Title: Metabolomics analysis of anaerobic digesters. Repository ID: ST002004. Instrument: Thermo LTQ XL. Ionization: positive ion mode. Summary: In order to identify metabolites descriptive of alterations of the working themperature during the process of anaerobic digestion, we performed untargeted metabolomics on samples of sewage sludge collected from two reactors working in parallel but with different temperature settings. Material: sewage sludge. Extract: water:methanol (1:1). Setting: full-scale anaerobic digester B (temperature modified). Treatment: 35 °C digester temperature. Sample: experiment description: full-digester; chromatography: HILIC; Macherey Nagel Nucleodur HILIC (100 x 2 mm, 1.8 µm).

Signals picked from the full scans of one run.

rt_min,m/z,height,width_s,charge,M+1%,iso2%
9.16,288.191,1.4e4,16,-,-,-
9.16,455.347,1.3e4,14,-,-,-
9.16,158.984,9.2e3,13,-,-,-
9.17,653.870,3.3e4,18,2,71,-
9.17,354.941,9.6e3,13,-,-,-
9.19,153.090,4.7e4,16,-,-,-
9.19,607.376,2.9e4,12,2,74,-
9.19,618.343,1.5e4,15,-,-,-
9.19,335.110,1.4e4,13,-,-,-
9.19,628.305,1.2e4,24,-,-,-
9.19,60.349,1.1e4,55,-,-,-
9.19,458.347,8.8e3,27,-,-,-
9.20,60.044,3.3e5,5,-,-,-
9.20,203.139,5.7e4,9,-,-,-
9.20,319.136,1.5e4,15,-,-,-
9.20,310.092,1.5e4,36,-,-,-
9.20,183.047,1.4e4,10,-,-,-
9.20,650.318,1.4e4,17,-,-,-
9.20,286.128,1.3e4,7,-,-,-
9.20,306.263,1.2e4,32,-,-,-
9.20,96.921,1.1e4,28,-,-,-
9.22,268.103,3.3e4,21,-,-,-
9.22,268.098,2.6e4,4,-,-,-
9.22,247.166,1.2e4,13,-,-,-
9.22,155.087,1.2e4,12,-,-,-
9.22,666.423,1.2e4,21,-,-,-
9.23,130.159,1.2e5,72,-,-,-
9.23,105.042,1.5e4,11,-,-,-
9.23,640.357,1.3e4,11,-,-,-
9.23,464.299,7.9e3,5,-,-,-
9.26,132.101,1.5e5,13,-,-,-
9.26,325.073,3.4e4,35,-,-,-
9.26,267.172,9.6e3,9,-,-,-
9.28,140.001,1.9e5,61,-,-,-
9.28,286.106,4.8e4,22,-,-,-
9.28,104.992,2.7e4,22,-,-,-
9.28,629.390,2.3e4,6,2,71,-
9.28,676.385,2.1e4,13,-,-,-
9.28,345.170,2.0e4,24,-,-,-
9.28,309.098,1.4e4,13,-,-,-
9.28,98.975,1.3e4,12,-,-,-
9.28,324.062,1.1e4,7,-,-,-
9.28,382.028,1.0e4,19,-,-,-
9.29,158.996,7.8e4,53,-,-,-
9.29,179.048,6.1e4,15,-,-,-
9.29,138.938,1.9e4,39,-,-,-
9.29,217.004,1.4e4,22,-,-,-
9.29,338.967,9.8e3,28,-,-,-
9.29,237.944,8.5e3,15,-,-,-
9.29,270.094,8.2e3,6,-,-,-
9.32,325.072,4.2e4,4,-,-,-
9.32,178.125,2.6e4,34,-,-,-
9.32,686.348,2.3e4,13,2,59,-
9.32,639.855,1.8e4,25,-,-,-
9.32,240.999,1.7e4,45,-,-,-
9.32,651.905,1.7e4,7,-,-,-
9.32,698.398,1.6e4,21,-,-,-
9.32,294.929,1.6e4,24,-,-,-
9.32,672.332,1.3e4,11,-,-,-
9.32,363.162,1.3e4,8,-,-,-
9.32,346.163,1.1e4,20,-,-,-
9.32,83.060,1.0e4,4,-,-,-
9.32,104.107,9.1e3,24,-,-,-
9.32,184.045,8.2e3,5,-,-,-
9.34,287.036,8.2e4,14,-,-,-
9.34,81.987,3.6e4,15,-,-,-
9.34,665.418,3.0e4,27,-,-,-
9.34,256.973,2.6e4,28,-,-,-
9.34,304.063,2.5e4,15,-,-,-
9.34,260.044,2.3e4,13,-,-,-
9.34,379.136,2.0e4,11,-,-,-
9.34,278.955,1.6e4,19,-,-,-
9.34,183.047,1.4e4,11,-,-,-
9.34,256.964,1.4e4,19,-,-,-
9.34,620.384,9.9e3,18,-,-,-
9.34,553.207,8.8e3,13,-,-,-
9.34,222.152,8.7e3,18,-,-,-
9.35,60.044,3.3e5,12,-,-,-
9.35,218.033,3.4e4,51,-,-,-
9.35,675.884,2.4e4,17,-,-,-
9.35,398.002,1.1e4,18,-,-,-
9.35,246.144,8.9e3,10,-,-,-
9.37,181.028,1.7e5,85,-,-,-
9.37,136.940,1.4e5,38,-,-,-
9.37,170.128,8.0e4,17,-,-,-
9.37,256.939,1.4e4,38,-,-,-
9.37,218.943,1.0e4,15,-,-,-
9.38,326.067,3.6e4,18,-,-,-
9.38,665.920,2.9e4,13,-,-,-
9.38,697.897,2.5e4,23,-,-,-
9.38,324.992,1.4e4,14,-,-,-
9.38,305.087,1.1e4,14,-,-,-
9.38,158.986,1.0e4,4,-,-,-
9.38,297.965,8.7e3,7,-,-,-
9.42,687.934,2.8e4,12,2,43,-
9.42,105.042,1.9e4,16,-,-,-
9.42,316.985,1.7e4,46,-,-,-
9.42,419.277,1.3e4,22,-,-,-
9.42,479.308,1.0e4,6,-,-,-
9.42,163.132,8.1e3,10,-,-,-
9.44,268.097,5.1e4,4,1,22,-
9.44,223.074,2.4e4,14,-,-,-
9.44,204.141,2.3e4,54,-,-,-
9.44,315.031,1.4e4,19,-,-,-
9.44,708.864,1.3e4,11,-,-,-
9.44,698.902,1.1e4,4,-,-,-
9.45,196.952,6.5e4,46,-,-,-
9.45,325.072,5.2e4,17,-,-,-
9.45,101.071,5.2e4,15,-,-,-
9.45,384.082,2.6e4,39,-,-,-
9.45,309.098,1.9e4,17,-,-,-
9.45,297.991,1.8e4,38,-,-,-
9.45,661.868,1.7e4,10,-,-,-
9.45,80.993,1.3e4,12,-,-,-
9.45,695.428,9.8e3,6,-,-,-
9.45,164.118,9.3e3,12,-,-,-
9.45,653.870,8.6e3,12,-,-,-
9.45,151.096,7.9e3,4,-,-,-
9.47,219.134,3.1e4,19,-,-,-
9.47,288.117,2.8e4,37,-,-,-
9.47,423.162,1.6e4,14,-,-,-
9.47,199.001,9.0e3,12,-,-,-
9.47,243.287,8.3e3,19,-,-,-
9.47,158.984,8.1e3,15,-,-,-
9.48,60.044,3.5e5,3,-,-,-
9.48,88.075,1.7e5,50,-,-,-
9.48,219.017,8.2e4,46,-,-,-
9.48,687.433,3.1e4,15,1,39,-
9.48,222.005,1.8e4,5,-,-,-
9.50,708.362,2.2e4,16,-,-,-
9.50,430.302,1.7e4,7,-,-,-
9.50,112.895,1.4e4,32,-,-,-
9.50,204.015,1.4e4,34,-,-,-
9.50,730.877,1.4e4,12,-,-,-
9.50,435.250,1.4e4,39,-,-,-
9.50,662.369,1.3e4,17,-,-,-
9.50,694.346,1.3e4,9,-,-,-
9.50,467.188,1.2e4,16,-,-,-
9.50,354.941,1.2e4,26,-,-,-
9.50,164.119,1.2e4,10,-,-,-
9.50,684.383,1.1e4,12,-,-,-
9.50,664.410,1.1e4,10,-,-,-
9.50,290.170,8.2e3,22,-,-,-
9.51,118.086,1.8e5,4,-,-,-
9.51,120.966,7.8e4,54,-,-,-
9.51,164.106,4.7e4,7,-,-,-
9.51,180.978,4.0e4,53,-,-,-
9.51,158.012,2.6e4,64,-,-,-
9.53,81.987,4.0e4,12,-,-,-
9.53,673.416,2.6e4,5,-,-,-
9.53,207.159,1.4e4,24,-,-,-
9.53,697.898,1.2e4,13,-,-,-
9.54,74.096,1.7e5,36,-,-,-
9.54,104.992,2.4e4,19,-,-,-
9.54,254.156,1.1e4,17,-,-,-
9.56,478.975,2.2e4,18,-,-,-
9.56,683.881,1.8e4,25,-,-,-
9.56,274.176,1.2e4,15,-,-,-
9.57,203.139,5.5e4,12,-,-,-
9.57,145.108,3.3e4,9,-,-,-
9.57,730.374,1.4e4,16,-,-,-
9.57,151.096,8.2e3,8,-,-,-
9.59,709.446,3.0e4,15,2,64,-
9.59,131.162,1.4e4,34,-,-,-
9.59,268.094,1.3e4,6,-,-,-
9.59,86.096,1.3e4,20,-,-,-
9.59,705.895,1.3e4,21,-,-,-
9.59,237.944,8.2e3,4,-,-,-
9.60,101.071,4.9e4,18,-,-,-
9.60,333.061,2.5e4,15,-,-,-
9.60,72.080,2.3e4,15,-,-,-
9.60,719.910,2.3e4,21,2,86,-
9.60,104.992,2.2e4,13,-,-,-
9.60,695.430,2.2e4,7,-,-,-
9.60,199.180,1.2e4,23,-,-,-
9.60,214.084,8.5e3,12,-,-,-
9.60,286.131,8.0e3,6,-,-,-
9.62,349.084,3.3e4,17,-,-,-
9.62,310.092,2.4e4,13,-,-,-
9.62,343.003,2.1e4,19,-,-,-
9.62,673.918,9.7e3,22,-,-,-
9.62,330.042,9.2e3,5,-,-,-
9.63,178.125,3.8e4,30,-,-,-
9.63,158.986,9.7e3,12,-,-,-
9.63,146.099,9.5e3,11,-,-,-
9.65,305.047,1.1e5,18,-,-,-
9.65,326.067,4.7e4,20,-,-,-
9.65,741.923,2.2e4,18,-,-,-
9.65,500.625,1.5e4,16,-,-,-
9.66,164.107,8.9e4,12,-,-,-
9.66,511.213,1.3e4,11,-,-,-
9.66,752.388,1.1e4,21,-,-,-
9.68,140.001,1.2e5,9,-,-,-
9.68,695.932,9.5e3,12,-,-,-
9.69,60.044,3.5e5,13,-,-,-
9.69,74.096,1.6e5,10,-,-,-
9.69,322.073,6.9e4,17,-,-,-
9.69,493.650,2.2e4,19,3,128,-
9.69,334.053,2.1e4,16,-,-,-
9.69,286.098,2.0e4,21,-,-,-
